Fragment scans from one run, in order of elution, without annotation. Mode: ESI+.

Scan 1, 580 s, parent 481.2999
strong (>30%): 144.9982 254.2851 309.8598 315.8075 320.8594 343.2314 351.1283 387.2083 411.2651 434.2083 437.3486 458.9478 471.4104 474.2964

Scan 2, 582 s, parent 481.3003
strong (>30%): 130.9964 133.0885 216.9273 226.9511 235.0934 324.9460 327.1917 399.2461 412.1308 413.9830 424.1909 477.1517 479.2572 479.7679

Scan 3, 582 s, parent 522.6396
strong (>30%): 177.0559 213.0790 243.1238 271.3209 320.8611 356.9574 427.2331 455.3227 478.9442 485.2968 519.3113 519.4003 520.3439 520.4166

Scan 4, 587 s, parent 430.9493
strong (>30%): 226.9499
medium (5-30%): 133.0862 158.9635 215.0323 227.9544 241.9615 251.1091 329.1704 342.3135 368.8479 374.2328 388.2264 427.9200 429.3197

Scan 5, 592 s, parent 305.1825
strong (>30%): 203.9429 212.2378 223.1555 286.2945 303.0745 303.1071
medium (5-30%): 193.0830 195.1206 235.0389 245.8777 294.9203

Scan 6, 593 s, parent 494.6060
strong (>30%): 226.9547 288.9275 294.9395 492.3053 492.5578
medium (5-30%): 177.1118 251.8132 271.3377 329.1819 341.8983 395.1581 461.7744 491.3269 492.7990

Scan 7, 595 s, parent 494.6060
strong (>30%): 226.9518 492.5485
medium (5-30%): 165.0861 242.2838 270.3167 274.7932 292.9549 294.9392 327.1990 336.8029 357.8980 358.4365 362.9214 492.3018

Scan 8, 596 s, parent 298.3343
strong (>30%): 93.0697 129.9848 162.9097 165.1268 185.8847 195.1145 231.1014 240.1604 257.2410 259.2875 268.1703 281.1457 284.1431 296.1167

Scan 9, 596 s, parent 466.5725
strong (>30%): 173.0097 184.1066 215.2657 242.2706 242.9995 249.0982 270.3154 348.4260 377.2798 425.2749 428.2863 463.2899 464.2726 464.5182

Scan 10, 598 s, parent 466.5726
strong (>30%): 128.9568 166.0870 189.1023 242.2834 302.9316 329.2352 399.0866 400.8057 424.1863 463.1724 463.2861 464.1742 464.2866 464.4752

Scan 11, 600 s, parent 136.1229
strong (>30%): 106.0640 120.0805 121.0874
medium (5-30%): 45.9121 93.0526 99.9496 108.0673 109.0749 122.0826

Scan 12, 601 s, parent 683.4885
strong (>30%): 158.9621 173.0884 192.1052 226.9455 230.1106 252.8800 333.9643 346.7869 391.1256 430.9140 447.9061 548.9409 629.3226 681.4196

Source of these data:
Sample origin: Cyanobacteria
Mass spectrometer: maXis
Preparation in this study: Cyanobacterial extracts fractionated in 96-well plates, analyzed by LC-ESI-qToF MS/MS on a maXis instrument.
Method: LC-ESI-qToF MS/MS, maXis
Project: Cyanobacteria
Repository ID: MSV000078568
